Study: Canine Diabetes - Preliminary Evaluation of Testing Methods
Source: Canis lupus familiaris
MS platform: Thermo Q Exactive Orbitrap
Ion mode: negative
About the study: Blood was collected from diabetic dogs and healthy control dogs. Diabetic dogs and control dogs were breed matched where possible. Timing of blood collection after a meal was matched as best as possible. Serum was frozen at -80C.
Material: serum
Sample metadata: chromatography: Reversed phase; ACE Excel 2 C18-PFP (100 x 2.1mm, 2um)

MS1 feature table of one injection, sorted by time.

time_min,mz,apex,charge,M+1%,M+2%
0.53,88.9661,1.5e5,-,-,-
0.53,204.9795,8.3e4,-,-,-
0.53,278.9799,3.9e4,-,-,-
0.53,246.9704,3.6e4,-,-,-
0.55,298.9167,2.2e5,-,-,-
0.55,132.9950,4.8e4,-,-,-
0.55,92.9743,4.6e4,-,-,-
0.56,256.9551,8.0e4,-,-,-
0.56,205.8397,4.7e4,-,-,-
0.56,148.9666,4.2e4,-,-,-
0.56,230.9368,3.7e4,-,-,-
0.57,170.8711,1.8e5,-,-,-
0.57,172.8679,1.3e5,-,-,-
0.57,126.8811,1.2e5,-,-,-
0.57,450.8438,7.8e4,-,-,-
0.57,128.8781,6.9e4,-,-,-
0.57,252.9068,6.3e4,-,-,-
0.57,204.9570,5.7e4,-,-,-
0.57,154.8985,3.5e4,-,-,-
0.59,334.9205,3.5e5,1,9,-
0.59,170.8334,2.7e5,-,-,-
0.59,208.9171,1.8e5,-,-,-
0.59,168.8363,1.8e5,-,-,-
0.59,136.9324,1.4e5,-,-,-
0.59,320.8863,1.4e5,-,-,-
0.59,352.9309,1.2e5,-,-,-
0.59,144.9448,1.2e5,-,-,-
0.59,292.8698,1.1e5,-,-,-
0.59,290.9484,1.1e5,-,-,-
0.59,226.9275,9.3e4,-,-,-
0.59,280.9407,9.1e4,-,-,-
0.59,318.8709,6.6e4,-,-,-
0.59,462.8630,5.8e4,-,-,-
0.59,266.9289,5.7e4,-,-,-
0.59,332.8993,5.4e4,-,-,-
0.59,210.9141,4.5e4,-,-,-
0.59,270.9174,4.2e4,-,-,-
0.59,138.9295,3.7e4,-,-,-
0.59,317.9415,3.3e4,-,-,-
0.60,178.9491,4.6e5,-,-,-
0.60,132.8680,1.8e5,-,-,-
0.60,546.8448,1.6e5,-,-,-
0.60,134.8654,1.6e5,-,-,-
0.60,156.9629,1.4e5,-,-,-
0.60,130.9655,1.3e5,-,-,-
0.60,286.9206,1.3e5,-,-,-
0.60,436.8803,1.2e5,-,-,-
0.60,403.8681,1.1e5,-,-,-
0.60,118.9662,8.9e4,-,-,-
0.60,244.9253,7.6e4,-,-,-
0.60,150.9540,5.8e4,-,-,-
0.60,130.9838,5.5e4,-,-,-
0.60,305.9415,5.3e4,-,-,-
0.60,261.9516,5.3e4,-,-,-
0.60,258.9059,4.6e4,-,-,-
0.60,274.9037,3.4e4,-,-,-
0.60,292.9462,3.3e4,-,-,-
0.62,284.9177,3.9e5,-,-,-
0.62,150.9829,3.6e5,-,-,-
0.62,152.9786,3.0e5,-,-,-
0.62,568.8283,2.6e5,-,-,-
0.62,286.9338,2.4e5,-,-,-
0.62,330.9248,1.8e5,-,-,-
0.62,328.9083,1.7e5,-,-,-
0.62,414.8761,1.1e5,-,-,-
0.62,412.8611,8.2e4,-,-,-
0.62,356.9242,7.4e4,-,-,-
0.62,480.8461,4.8e4,-,-,-
0.62,125.8998,3.3e4,-,-,-
0.63,226.9660,2.4e5,-,-,-
0.63,574.8485,2.3e5,-,-,-
0.63,128.9805,1.9e5,-,-,-
0.63,352.9052,1.8e5,-,-,-
0.63,356.9048,3.8e4,-,-,-
0.64,290.9346,4.6e5,-,-,-
0.64,84.9902,3.6e5,-,-,-
0.64,178.9573,1.0e5,-,-,-
0.64,184.9701,6.2e4,-,-,-
0.64,330.9072,3.9e4,-,-,-
0.65,128.9597,1.6e5,-,-,-
0.66,300.9023,4.0e5,-,-,-
0.68,156.8954,4.5e5,-,-,-
0.69,164.9095,4.3e5,-,-,-
0.69,236.8449,3.9e5,-,-,-
0.69,118.9308,3.0e5,-,-,-
0.70,556.5970,4.7e5,-,-,-
0.70,578.5629,4.3e5,-,-,-
0.70,574.5674,4.0e5,-,-,-
0.70,458.6510,3.9e5,-,-,-
0.70,580.5599,2.7e5,-,-,-
0.70,112.8963,2.1e5,-,-,-
0.71,460.6483,4.8e5,-,-,-
0.71,518.6065,4.6e5,-,-,-
0.71,616.5525,4.1e5,-,-,-
0.71,566.5811,4.0e5,-,-,-
0.71,674.5117,3.9e5,-,-,-
0.71,332.7509,3.8e5,-,-,-
0.71,680.5045,3.7e5,-,-,-
0.71,402.6893,3.7e5,-,-,-
0.71,520.6044,3.4e5,-,-,-
0.71,516.6100,2.8e5,-,-,-
0.71,140.8724,2.7e5,-,-,-
0.71,568.5796,2.5e5,-,-,-
0.71,404.6864,2.5e5,-,-,-
0.71,346.7277,2.5e5,-,-,-
0.71,170.8550,2.0e5,-,-,-
0.71,398.6954,1.9e5,-,-,-
0.71,82.9534,1.8e5,-,-,-
0.72,157.0142,3.6e5,-,-,-
0.72,219.0446,2.3e5,-,-,-
0.72,233.0240,2.1e5,-,-,-
0.72,196.0146,2.0e5,-,-,-
0.73,99.0084,4.8e5,-,-,-
0.73,183.0069,4.8e5,-,-,-
0.73,131.0350,4.7e5,-,-,-
0.73,71.0131,4.4e5,-,-,-
0.73,182.9502,4.4e5,-,-,-
0.73,100.0163,4.2e5,-,-,-
0.73,146.0591,4.0e5,-,-,-
0.73,132.0302,3.6e5,-,-,-
0.73,127.0036,3.5e5,-,-,-
0.73,141.0194,3.4e5,-,-,-
0.73,283.0013,3.3e5,-,-,-
0.73,314.8802,3.1e5,-,-,-
0.73,79.9565,2.8e5,-,-,-
0.73,130.9986,2.7e5,-,-,-
0.73,275.0535,2.1e5,-,-,-
0.73,111.0086,1.5e5,-,-,-
0.73,185.0035,1.1e5,-,-,-
0.73,73.0288,6.6e4,-,-,-
0.75,209.0303,4.9e5,-,-,-
0.75,167.9974,4.2e5,-,-,-
0.75,128.0354,2.7e5,-,-,-
0.75,157.0087,2.4e5,-,-,-
0.76,251.0406,4.6e5,-,-,-
0.76,242.0795,4.4e5,-,-,-
0.76,187.0377,3.5e5,-,-,-
0.76,152.9959,3.4e5,-,-,-
0.76,177.0026,3.3e5,-,-,-
0.76,140.9863,2.8e5,-,-,-
0.76,352.0936,2.6e5,-,-,-
0.76,125.9908,1.7e5,-,-,-
0.77,156.8954,4.5e5,-,-,-
0.77,171.0413,4.2e5,-,-,-
0.77,256.0596,3.0e5,-,-,-
0.77,94.9804,2.4e5,-,-,-
0.77,168.9813,2.2e5,-,-,-
0.77,144.8695,2.0e5,-,-,-
0.77,167.0128,1.9e5,-,-,-
0.77,146.8668,1.6e5,-,-,-
0.78,166.0179,4.2e5,-,-,-
0.78,204.0040,3.8e5,-,-,-
0.78,172.0730,1.6e5,-,-,-
0.78,85.0289,1.2e5,-,-,-
0.78,343.0897,1.1e5,-,-,-
0.79,194.9856,4.8e5,-,-,-
0.79,333.0596,4.2e5,-,-,-
0.79,247.0071,3.4e5,-,-,-
0.79,201.8020,3.3e5,-,-,-
0.79,377.0854,3.0e5,-,-,-
0.79,245.0429,2.9e5,-,-,-
0.79,307.1150,2.1e5,-,-,-
0.79,242.0427,1.7e5,-,-,-
0.79,204.9051,1.7e5,-,-,-
0.79,154.9189,1.7e5,-,-,-
0.79,335.0571,1.6e5,-,-,-
0.79,197.0128,1.6e5,-,-,-
0.79,74.9612,1.6e5,-,-,-
0.79,175.0851,1.5e5,-,-,-
0.79,196.0285,1.5e5,-,-,-
0.79,206.9023,1.1e5,-,-,-
0.79,293.0497,1.0e5,-,-,-
0.79,258.9236,9.8e4,-,-,-
0.79,212.0232,9.1e4,-,-,-
0.79,190.8961,7.3e4,-,-,-
0.80,266.9811,4.3e5,-,-,-
0.80,166.0288,3.8e5,-,-,-
0.80,308.0990,3.4e5,-,-,-
0.80,102.0558,2.2e5,-,-,-
0.80,156.0294,2.2e5,-,-,-
0.80,155.0214,2.1e5,-,-,-
0.80,112.0153,2.0e5,-,-,-
0.80,296.0619,1.9e5,-,-,-
0.80,111.0199,1.8e5,-,-,-
0.80,154.9282,1.3e5,-,-,-
0.80,216.9390,8.5e4,-,-,-
0.80,181.0177,8.4e4,-,-,-
0.80,269.0156,7.4e4,-,-,-
0.80,125.0246,6.7e4,-,-,-
0.80,158.8468,6.3e4,-,-,-
0.80,118.9518,6.1e4,-,-,-
0.81,140.0100,2.9e5,-,-,-
0.81,119.9472,1.4e5,-,-,-
0.81,310.0775,7.2e4,-,-,-
0.81,148.0252,6.9e4,-,-,-
0.81,173.9654,6.5e4,-,-,-
0.81,259.0235,4.5e4,-,-,-
0.83,297.0464,4.6e5,-,-,-
0.83,176.0428,4.5e5,-,-,-
0.83,235.0096,2.2e5,-,-,-
